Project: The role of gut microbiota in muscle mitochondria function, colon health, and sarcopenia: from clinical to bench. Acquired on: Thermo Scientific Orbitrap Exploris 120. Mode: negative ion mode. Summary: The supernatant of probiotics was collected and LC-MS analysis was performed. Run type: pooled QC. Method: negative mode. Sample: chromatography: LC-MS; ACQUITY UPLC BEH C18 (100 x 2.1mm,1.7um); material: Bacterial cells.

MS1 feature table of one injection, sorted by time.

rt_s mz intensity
176 448.2 1.5e6
176 278.1 1.3e6
176 293.2 1.1e6
176 316.1 9.4e5
176 466.3 8.9e5
176 541.3 7.2e5
176 281.1 6.7e5
176 230.1 6.6e5
176 242.1 5.5e5
176 583.3 5.5e5
176 459.2 5.3e5
176 321.1 4.9e5
176 547.3 4.8e5
176 197.1 4.7e5
176 256.1 4.7e5
176 559.3 4.4e5
176 712.4 4.4e5
176 324.1 4.4e5
176 414.2 4.2e5
176 709.3 3.6e5
176 500.1 3.3e5
176 713.4 3.3e5
176 543.3 3.1e5
176 591.3 2.9e5
176 491.2 2.9e5
176 533.3 2.6e5
176 502.2 2.4e5
177 210.1 2.2e6
177 390.2 2.2e6
177 373.2 2.1e6
177 547.2 1.8e6
177 222.1 1.7e6
177 322.1 1.5e6
177 298.1 1.5e6
177 647.3 1.5e6
177 240.1 1.3e6
177 95.0 1.3e6
177 492.3 1.1e6
177 337.1 9.6e5
177 471.2 8.2e5
177 566.3 7.8e5
177 344.1 7.3e5
177 306.1 7.3e5
177 517.3 6.7e5
177 598.2 4.7e5
177 477.2 4.2e5
177 617.3 4.2e5
177 673.4 4.0e5
177 333.1 3.8e5
177 335.1 3.6e5
177 461.2 2.9e5
178 85.0 2.4e6
178 674.4 2.2e6
178 433.2 1.9e6
178 308.1 1.6e6
178 464.2 1.3e6
178 326.0 1.2e6
178 348.1 8.8e5
178 503.2 7.3e5
178 340.1 6.4e5
178 761.4 6.2e5
178 963.6 4.7e5
178 91.0 4.4e5
178 537.2 3.2e5
178 525.3 3.1e5
178 246.1 1.7e6
178 375.2 1.5e6
178 118.1 1.5e6
178 352.2 6.3e5
178 300.1 4.3e5
178 460.2 2.7e5
179 494.2 4.7e5
180 374.2 5.9e5
180 262.1 2.3e6
180 595.3 2.2e6
180 388.2 1.6e6
180 415.2 1.6e6
180 191.0 1.5e6
180 751.4 1.5e6
180 247.1 1.4e6
180 489.3 1.1e6
180 402.2 1.0e6
180 511.3 1.0e6
180 248.1 1.0e6
180 488.2 1.0e6
180 514.2 9.5e5
180 220.0 8.7e5
180 631.3 8.1e5
180 272.1 8.0e5
180 690.3 7.9e5
180 487.2 7.8e5
180 447.2 6.9e5
180 336.1 6.4e5
180 387.2 5.7e5
180 555.3 5.7e5
180 271.1 5.7e5
180 171.1 5.5e5
180 99.0 4.9e5
180 471.3 4.5e5
180 504.2 4.0e5
180 184.1 3.6e5
181 427.2 1.9e6
181 185.1 6.9e5
181 120.0 6.0e5
182 285.1 1.5e6
182 582.3 1.4e6
182 165.1 4.2e5
182 198.1 4.1e5
182 236.1 2.5e6
182 389.2 1.3e6
182 359.2 1.2e6
182 301.2 1.1e6
182 196.1 9.7e5
182 378.2 9.6e5
182 496.2 7.8e5
182 625.4 3.8e5
183 263.1 2.6e6
183 341.2 2.2e6
183 257.1 2.2e6
183 202.1 1.1e6
183 279.1 8.7e5
183 633.3 6.8e5
183 501.3 5.4e5
183 413.2 5.0e5
184 283.1 8.9e5
184 73.0 8.4e5
184 83.0 7.8e5
184 672.3 6.2e5
184 278.0 2.2e6
184 297.1 1.7e6
184 337.1 7.4e5
185 574.3 1.7e6
185 453.2 1.4e6
185 206.1 6.2e5
185 435.0 5.6e5
185 520.0 4.5e5
185 277.0 3.7e5
185 414.0 2.2e5
185 722.3 1.8e5
185 122.0 1.1e5
186 185.1 1.1e6
186 271.1 1.0e6
186 612.3 9.0e5
186 365.0 3.0e5
186 126.1 1.3e5
186 480.9 9.4e4
186 228.1 1.0e6
186 454.9 3.7e5
186 111.0 2.9e5
186 335.9 2.2e5
186 1040.8 1.9e5
186 982.7 1.8e5
186 531.9 1.1e5
186 192.0 1.1e5
187 744.9 1.9e6
187 550.9 1.9e6
187 648.9 1.7e6
187 408.0 1.5e6
187 506.0 1.5e6
187 603.9 9.8e5
187 746.9 8.8e5
187 842.8 8.6e5
187 701.9 7.9e5
187 844.8 5.1e5
187 140.0 4.8e5
187 606.0 4.4e5
187 799.9 4.3e5
187 650.9 3.2e5
187 940.8 3.1e5
187 942.8 2.2e5
187 801.9 2.0e5
187 748.8 1.8e5
188 491.2 4.4e5
188 784.8 4.1e5
188 884.8 2.6e5
188 882.8 2.5e5
188 589.2 2.3e5
188 980.7 1.9e5
188 846.8 1.5e5
188 433.9 1.3e5
188 1038.8 1.3e5
188 687.2 9.0e4
188 408.9 7.6e5
188 686.8 5.2e5
188 836.4 4.2e5
188 688.8 3.1e5
188 588.8 3.1e5
188 184.1 3.0e5
188 786.8 2.7e5
188 508.9 2.3e5
188 590.8 1.4e5
188 312.9 9.3e4
189 412.2 1.9e6
189 284.2 5.4e5
189 390.1 4.1e5
189 237.0 4.0e5
189 297.1 3.7e5
189 787.3 3.3e5
189 328.1 2.9e5
189 335.0 2.7e5
189 392.9 1.7e5
190 230.1 2.6e6
190 594.3 8.6e5
190 469.2 6.3e5
190 435.2 4.9e5
190 217.0 4.8e5
190 475.2 3.8e5
190 277.0 2.9e5
190 447.2 2.7e5
190 320.2 2.5e5
190 294.1 2.5e5
190 364.2 2.2e5
190 336.1 1.7e5
190 645.4 1.5e5
190 373.0 1.4e5
190 294.9 1.2e5
190 299.1 6.9e5
190 393.2 3.6e5
190 338.2 3.5e5
190 584.3 3.4e5
190 83.0 2.7e5
190 359.7 1.8e5
190 610.8 1.6e5
190 686.3 1.6e5
190 146.1 9.3e4
191 426.2 2.5e6
191 349.2 1.5e6
191 133.1 1.1e6
191 105.0 1.1e6
191 207.1 9.0e5
191 633.3 7.1e5
191 580.3 5.6e5
191 487.3 3.3e5
191 369.2 2.8e5
191 610.3 2.4e5
191 152.0 1.9e5
191 383.1 1.3e5
191 169.1 1.0e5
192 291.1 2.1e6
192 202.1 1.6e6
192 196.1 9.6e5
192 378.2 9.3e5
192 331.2 7.9e5
192 177.0 4.3e5
192 415.2 4.1e5
192 812.4 3.4e5
192 544.2 3.2e5
192 355.2 3.2e5
192 342.2 3.1e5
192 318.1 3.0e5
192 513.3 2.0e5
192 211.1 1.7e5
192 374.7 1.1e5
192 249.1 1.1e5
192 132.1 1.1e5
192 334.1 1.1e5
192 214.1 2.0e6
192 182.1 2.0e6
192 1122.6 1.7e6
192 256.1 1.6e6
192 188.1 1.4e6
192 329.1 1.2e6
192 233.0 7.8e5
192 1077.6 7.7e5
192 770.3 7.1e5
192 306.1 6.5e5
192 74.7 5.4e5
192 375.2 5.3e5
192 500.2 5.0e5
192 601.3 4.8e5
192 538.3 4.8e5
192 456.2 3.6e5
192 326.1 3.4e5
192 236.1 2.7e5
192 198.1 2.6e5
192 538.8 2.6e5
192 232.1 2.1e5
192 367.1 2.0e5
192 531.2 1.8e5
192 976.5 1.7e5
192 512.2 1.7e5
192 206.1 1.7e5
192 297.2 1.5e5
192 170.1 1.5e5
192 100.0 1.5e5
192 579.8 1.5e5
192 224.1 1.1e5
192 452.2 9.5e4
193 396.1 2.5e6
193 428.2 2.3e6
193 274.1 2.1e6
193 372.2 1.6e6
193 228.1 1.6e6
193 163.1 1.5e6
193 290.1 1.4e6
193 463.2 1.1e6
193 462.2 9.2e5
193 420.2 9.1e5
193 339.1 6.3e5
193 371.2 5.3e5
193 392.2 3.9e5
193 243.1 3.2e5
193 273.1 2.7e5
193 361.2 2.5e5
193 83.3 2.1e5
193 402.1 2.1e5
193 298.1 2.0e5
193 725.5 1.5e5
193 309.2 1.3e5
193 598.3 1.3e5
193 709.3 1.3e5
193 532.3 1.1e5
193 661.4 8.7e4
193 720.4 8.4e4
193 638.3 7.5e4
194 587.3 2.2e6
194 327.1 1.6e6
194 363.1 1.1e6
194 193.1 1.1e6
194 726.4 6.8e5
194 118.1 4.9e5
194 242.1 3.9e5
194 582.3 3.5e5
194 596.3 3.0e5
194 560.2 2.6e5
194 439.2 2.0e5
194 81.0 9.3e4
194 123.1 7.9e4
194 145.1 2.6e6
194 576.3 1.9e6
194 155.0 7.7e5
194 573.3 7.3e5
194 502.2 7.3e5
194 357.3 6.2e5
194 286.1 6.0e5
194 235.1 5.8e5
194 335.1 5.0e5
194 324.2 4.7e5
194 482.2 4.4e5
194 450.2 3.9e5
194 102.1 3.8e5
194 204.1 3.0e5
194 651.3 2.7e5
194 479.2 2.4e5
194 321.1 1.9e5
194 438.2 1.9e5
194 467.2 1.6e5
194 366.1 1.1e5
194 806.4 9.5e4
194 284.3 8.4e4
195 165.0 2.2e6
195 328.2 1.5e6
195 276.1 1.5e6
195 519.2 1.1e6
195 299.0 1.0e6
195 330.1 9.2e5
195 247.0 5.8e5
195 218.1 3.9e5
195 399.2 3.8e5
195 403.2 3.7e5
195 227.1 3.5e5
195 308.1 3.2e5
195 376.2 3.2e5
195 405.2 2.2e5
195 398.2 1.9e5
195 322.1 1.8e5
195 234.1 1.7e5
195 528.3 1.7e5
195 548.3 1.4e5
195 591.2 1.4e5
195 563.3 1.2e5
195 168.1 9.0e4
196 209.1 9.5e5
196 476.2 9.1e5
196 540.3 7.8e5
196 377.2 4.3e5
196 508.2 4.3e5
196 484.2 3.2e5
196 658.9 3.0e5
196 449.7 2.9e5
196 153.1 2.6e5
196 659.4 2.4e5
196 632.3 1.8e5
196 351.1 1.6e5
196 611.3 1.4e5
196 110.0 1.3e5
196 96.0 1.1e5
196 861.4 9.0e4
196 1021.1 8.7e4
196 108.0 7.3e4
196 239.1 1.1e6
196 84.0 7.0e5
196 483.2 4.8e5
196 526.3 4.8e5
196 390.2 4.6e5
196 408.2 4.0e5
196 347.1 3.6e5
196 422.2 3.3e5
196 337.1 3.1e5
196 386.2 2.8e5
